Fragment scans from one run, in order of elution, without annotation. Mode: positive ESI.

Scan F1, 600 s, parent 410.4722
strong (>30%): 410.471
medium (5-30%): 82.090 112.129 127.113 153.985 187.230 190.015 191.996 204.939 212.245 231.135 240.910 252.190 252.883 258.285 280.230 296.817 301.139 307.162 312.335 317.853 320.220 353.790 364.163 367.265 385.230 407.207

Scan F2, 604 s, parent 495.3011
strong (>30%): 495.298
weak (<5%): 60.954 139.034 139.069 168.076 176.998 184.889 186.158 190.020 198.965 204.973 226.952 227.972 263.215 270.278 304.286 312.116 319.323 322.246 351.222 356.136 362.925 369.182 371.180 374.011 374.820 385.218 414.263 417.463 455.130 458.660 459.087 479.465 492.550 493.381 493.558

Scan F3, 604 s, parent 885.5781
strong (>30%): 413.266 495.300 496.302
medium (5-30%): 414.268
weak (<5%): 226.950 301.139 495.576 497.305 591.254 609.266 885.579

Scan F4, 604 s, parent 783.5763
strong (>30%): 393.297 395.314 413.266
medium (5-30%): 189.011 226.945 267.157 281.186 301.138 301.146 392.272 394.299 396.312 396.472 414.271 415.265
weak (<5%): 158.964 163.075 170.053 184.103 205.149 227.110 233.841 242.921 265.104 321.158 329.249 364.037 393.119 414.186 423.273 451.359 468.986 485.266 530.474 700.361 779.502

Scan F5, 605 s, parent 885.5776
strong (>30%): 413.266 495.300
medium (5-30%): 226.942 414.270 494.565 495.572 496.306 497.315 559.242 591.263 609.267 885.582
weak (<5%): 109.104 158.965 191.098 219.090 249.140 253.025 302.152 318.186 346.105 375.268 395.251 409.238 453.150 459.322 466.544 471.373 495.093 497.309 499.272 508.207 515.225 517.373 549.251 882.703

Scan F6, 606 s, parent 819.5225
strong (>30%): 429.239
medium (5-30%): 155.086 156.990 169.048 193.122 198.144 205.127 270.838 274.133 288.148 301.141 333.291 347.250 353.262 362.918 381.256 413.269 413.415 414.269 415.281 427.281 428.342 430.245 430.302 431.245 432.242 469.254 471.144 499.242 537.340 541.820 552.368 591.504 634.898 748.474 817.515

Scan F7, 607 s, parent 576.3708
strong (>30%): 361.236 576.370
medium (5-30%): 65.939 95.086 109.106 141.990 142.038 149.136 161.081 193.017 212.106 216.142 219.096 227.203 229.217 239.207 243.227 245.225 249.083 263.239 271.262 271.329 275.165 309.279 316.743 321.196 332.218 358.236 362.224 362.253 387.252 388.260 419.181 466.885 531.396 573.390

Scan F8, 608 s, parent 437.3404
strong (>30%): 437.341
medium (5-30%): 160.980 211.145 215.970 222.132 249.055 271.068 303.884 305.207 334.111 341.206 341.272 384.887 394.301 399.325 431.226 434.489 435.313 435.348

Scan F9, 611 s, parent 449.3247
strong (>30%): 447.346 449.322
medium (5-30%): 95.088 155.098 177.128 184.123 241.130 242.932 251.184 259.016 259.157 295.886 309.731 323.356 341.696 370.944 372.671 381.291 406.329 409.356 410.230 413.264 446.297 446.482 447.820

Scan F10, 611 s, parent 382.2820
strong (>30%): 382.279
medium (5-30%): 131.157 146.996 189.229 212.092 226.952 246.244 252.884 256.246 265.196 283.100 286.311 291.065 300.191 302.170 303.226 305.240 323.188 370.328 379.273 380.023 380.166 380.291

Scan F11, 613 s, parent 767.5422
strong (>30%): 375.288 413.270 414.269
medium (5-30%): 133.906 189.024 201.097 202.092 226.901 226.953 236.155 236.749 245.014 252.273 259.189 287.126 288.919 291.302 313.113 376.289 377.270 379.287 381.278 384.259 395.304 411.302 429.272 495.187 500.401 501.411 566.893 631.475 634.885 703.427 764.305 764.648 765.648

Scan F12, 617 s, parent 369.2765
strong (>30%): 369.276
medium (5-30%): 107.076 135.115 153.077 213.160 229.049 263.241 279.328 301.073 301.208 303.232 324.322 324.816 331.725 337.313 367.318

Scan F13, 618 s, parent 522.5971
strong (>30%): 522.597
medium (5-30%): 166.981 173.803 182.115 226.957 237.107 270.316 271.329 320.865 388.846 441.285 457.344 460.739 465.222 487.285 519.363 520.363
weak (<5%): 74.007 139.044 158.076 185.133 244.083 252.873 256.873 257.254 275.159 287.155 291.957 293.213 321.171 321.871 348.167 350.249 398.267 450.344 520.575

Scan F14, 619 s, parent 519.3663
strong (>30%): 519.365
medium (5-30%): 139.107 151.074 161.976 166.090 170.095 185.133 201.130 201.181 219.099 226.950 264.149 270.317 271.326 275.258 279.161 288.083 299.221 315.377 337.254 339.198 385.452 385.741 393.227 420.820 473.817 477.302 516.345 517.360

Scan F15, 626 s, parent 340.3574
strong (>30%): 340.357
medium (5-30%): 205.081 321.313 338.338
weak (<5%): 96.074 104.123 135.020 139.932 142.125 161.844 184.888 210.919 227.770 240.233 240.844 251.255 299.156 301.132 303.299 307.189 311.167 311.968 323.390

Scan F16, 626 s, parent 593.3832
strong (>30%): 307.261 308.265
medium (5-30%): 309.269 593.381
weak (<5%): 123.117 315.187 407.251

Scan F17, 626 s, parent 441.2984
strong (>30%): 441.297
medium (5-30%): 64.089 123.119 161.842 175.146 205.158 226.951 227.182 238.909 275.836 283.159 340.352 348.795 399.325 413.212 438.247 438.342 439.310 439.506
weak (<5%): 121.896 138.022 138.067 186.101 211.162 249.152 307.894 341.362 346.809 381.302 399.261 401.336 422.222 439.276

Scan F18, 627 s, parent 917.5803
strong (>30%): 123.039 226.948 247.143 277.170 307.234 381.170 430.926 433.957 477.268 480.250 496.355 503.244 504.248 514.231 517.300 520.231 552.281 565.242 565.963 567.224 579.249 580.266 591.247 608.248 611.124 611.261 624.261 625.210 639.280 640.274 643.231 645.225 677.959 886.558 915.659 917.571

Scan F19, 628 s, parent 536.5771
strong (>30%): 536.577
medium (5-30%): 131.090 191.138 211.150 219.099 237.772 277.852 282.188 283.300 285.297 312.316 320.152 363.251 402.473 434.235 455.236 495.543 517.037 519.275 519.570 531.248 533.370
weak (<5%): 151.116 157.107 209.021 213.029 226.950 247.744 250.108 266.285 275.205 284.292 314.945 522.464 533.687

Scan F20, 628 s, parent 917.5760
strong (>30%): 579.268 607.259 623.239 917.568
medium (5-30%): 120.083 147.120 158.966 277.221 286.821 299.876 312.207 315.207 362.952 430.934 439.297 451.265 466.227 503.245 521.759 526.342 527.345 552.271 564.240 608.250 624.245 626.485 639.264 642.270 643.225 645.214 684.675 789.995 799.559 843.296 887.531 915.558

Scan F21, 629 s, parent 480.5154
strong (>30%): 256.263 480.514
medium (5-30%): 73.954 120.077 127.142 157.012 163.087 165.130 185.136 186.193 194.091 203.187 213.081 221.240 225.138 228.227 235.170 236.172 248.142 257.266 258.896 264.259 271.195 272.241 275.162 284.812 313.330 321.321 354.107 354.366 426.411 437.363 440.390 441.298 448.383 478.359

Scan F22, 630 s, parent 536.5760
strong (>30%): 536.575
medium (5-30%): 133.098 150.190 156.140 191.094 205.084 205.158 207.142 208.205 222.244 240.175 244.945 253.085 253.142 262.141 275.162 282.272 284.297 285.296 305.193 312.981 338.355 381.220 404.936 413.370 417.674 490.017 491.247 493.410 494.379 509.575 517.345 520.529 533.331 534.414 534.644

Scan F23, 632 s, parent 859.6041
strong (>30%): 441.297 442.302
medium (5-30%): 275.157 416.776 437.360 443.304 444.299 503.245 504.228
weak (<5%): 115.058 157.099 168.071 195.107 215.143 226.960 241.055 252.873 278.912 279.195 295.146 315.070 316.169 329.185 347.885 361.221 402.246 433.203 441.164 465.201 466.527 495.672 537.571 540.828 548.157 563.232 564.245

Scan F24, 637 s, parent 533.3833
strong (>30%): 533.380
medium (5-30%): 136.988 150.112 155.073 164.067 184.222 184.888 195.132 213.223 219.090 226.946 231.274 233.912 235.132 237.186 255.968 308.142 311.916 319.067 319.953 326.335 337.203 352.338 397.791 420.265 451.797 471.801 473.423 477.415 499.989 501.280 517.554 530.314 530.529 531.344 531.417

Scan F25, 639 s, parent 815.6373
strong (>30%): 419.314
medium (5-30%): 420.317 421.323
weak (<5%): 107.968 226.969 329.818 340.181 345.177 351.174 353.271 354.268 381.194 447.913 579.290 591.492 592.496 598.390 611.902 769.501 813.665

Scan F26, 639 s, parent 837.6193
strong (>30%): 441.297
medium (5-30%): 226.952 419.311 419.318 442.302 443.306
weak (<5%): 58.053 153.094 182.992 205.081 233.146 237.125 275.172 278.155 279.215 315.165 350.269 369.339 417.004 421.326 430.916 444.301 445.331 459.314 473.198 477.281 498.902 503.237 505.845 521.258 565.239 565.259 568.277 583.250 702.849 703.911

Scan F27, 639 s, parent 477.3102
strong (>30%): 203.103 477.306
medium (5-30%): 102.092 136.905 155.967 160.072 170.110 189.130 195.102 197.232 201.046 201.167 228.267 242.249 247.124 247.895 251.051 251.171 256.262 257.253 277.273 288.868 313.179 337.163 340.357 341.210 353.202 393.224 423.325 452.798 457.396 460.274 465.764 473.354 475.325 475.446

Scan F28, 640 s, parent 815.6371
strong (>30%): 419.313
medium (5-30%): 420.316
weak (<5%): 226.953 289.030 399.238 421.312 591.492 592.488

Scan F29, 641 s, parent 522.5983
strong (>30%): 522.597
medium (5-30%): 98.973 151.109 184.890 200.059 203.109 205.153 207.104 213.122 245.116 263.202 270.310 275.159 297.705 322.321 343.235 363.248 364.242 419.311 506.458
weak (<5%): 182.979 193.083 211.078 243.080 250.143 260.141 270.285 271.325 310.042 345.250 396.304 421.196 459.139 477.150 481.263 519.353

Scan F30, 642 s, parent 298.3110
strong (>30%): 298.309
medium (5-30%): 99.013 155.083 163.141 167.143 184.894 186.977 188.157 196.966 199.109 199.168 201.026 209.967 221.145 268.296 280.304 285.276 296.240

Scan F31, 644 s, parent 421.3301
strong (>30%): 421.329
medium (5-30%): 419.314
weak (<5%): 90.921 116.049 121.100 135.048 137.105 148.956 149.026 174.986 199.002 215.862 218.934 250.738 251.865 253.244 254.188 271.113 273.932 286.909 292.056 304.245 321.157 340.173 353.415 355.949 356.885 361.846 362.183 365.893 369.385 377.221 383.334 390.805 407.100 419.214

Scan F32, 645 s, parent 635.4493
strong (>30%): 635.448
medium (5-30%): 158.965 226.953 279.156 280.165 281.172 282.176 633.437 633.471
weak (<5%): 109.021 123.035 137.063 151.067 152.072 193.142 194.125 209.128 215.149 217.092 237.144 240.916 258.167 264.275 288.242 361.233 362.926 407.257 430.910 441.469 507.157 508.166 523.316 549.271 593.376 627.737 632.422

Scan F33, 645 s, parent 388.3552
strong (>30%): 388.355
weak (<5%): 123.086 139.128 184.896 207.101 220.950 283.142 303.797 308.275 331.258 357.727 385.165

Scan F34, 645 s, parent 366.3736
strong (>30%): 366.371
medium (5-30%): 71.048 128.146 130.160 137.023 142.120 145.097 153.982 163.118 165.972 184.892 198.187 199.117 200.003 200.183 205.084 212.205 258.996 282.301 285.132 286.316 310.371 327.233 345.247 348.230 351.275 361.066 363.237
weak (<5%): 175.922 254.252 364.280

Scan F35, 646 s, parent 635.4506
strong (>30%): 635.452
medium (5-30%): 226.951 237.142 279.159 280.164 281.171
weak (<5%): 54.983 110.032 121.096 122.070 129.931 142.028 150.088 158.966 179.109 180.115 194.130 196.099 245.126 251.129 257.145 277.150 279.118 282.174 285.186 331.131 337.342 352.208 362.210 362.926 404.728 430.921 587.283 603.395 633.411 633.474

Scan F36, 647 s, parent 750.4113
strong (>30%): 441.297
medium (5-30%): 135.945 186.142 226.947 240.033 314.039 404.288 442.302 443.309 542.075 694.355 695.341 709.379 710.389 711.379 712.369 712.411
weak (<5%): 77.946 207.170 218.943 222.895 260.208 272.337 294.941 328.240 373.200 386.246 439.740 442.182 495.261 501.298 526.311 620.409 711.944 747.043 748.790

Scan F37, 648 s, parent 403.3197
strong (>30%): 403.318
medium (5-30%): 57.020 95.084 126.098 148.114 183.119 186.115 203.000 218.190 270.885 337.306 355.330 362.335 362.361 363.282 364.106 369.063 401.249 401.340
weak (<5%): 401.292

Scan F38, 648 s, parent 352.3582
strong (>30%): 352.357
medium (5-30%): 93.067 114.127 133.989 140.998 167.849 170.155 209.131 215.053 309.257 311.301 312.320 313.041 350.268

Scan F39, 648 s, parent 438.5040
strong (>30%): 438.503
medium (5-30%): 123.117 198.105 283.813 287.196 310.021 311.098 315.164 316.166 361.782 373.174 395.659 435.344 436.179 436.412
weak (<5%): 135.078 314.131 346.050 348.282 352.301 383.322 385.941 419.356 426.671 429.125 436.344 436.486

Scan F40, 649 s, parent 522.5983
strong (>30%): 522.595
medium (5-30%): 161.098 184.891 203.106 270.325 275.160 311.326 320.873 329.245 372.236 409.136 410.264 453.183 469.418 503.395
weak (<5%): 160.032 191.141 195.105 202.088 228.029 239.130 241.144 242.289 250.137 251.158 253.877 296.330 344.219 364.284 376.078 406.853 453.675 481.320 494.296 520.585 520.624

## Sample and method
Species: Cyanobacteria
MS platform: maXis
Study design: A collection of cyanobacterial samples (plate 31) analysed by LC-MS/MS on a maXis instrument for GNPS molecular networking. Runs are fractions or extracts of different cyanobacterial strains, with no designed comparison between conditions.
This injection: method: maXis instrument
Title: Cyanobacterial collection Plate31
Repository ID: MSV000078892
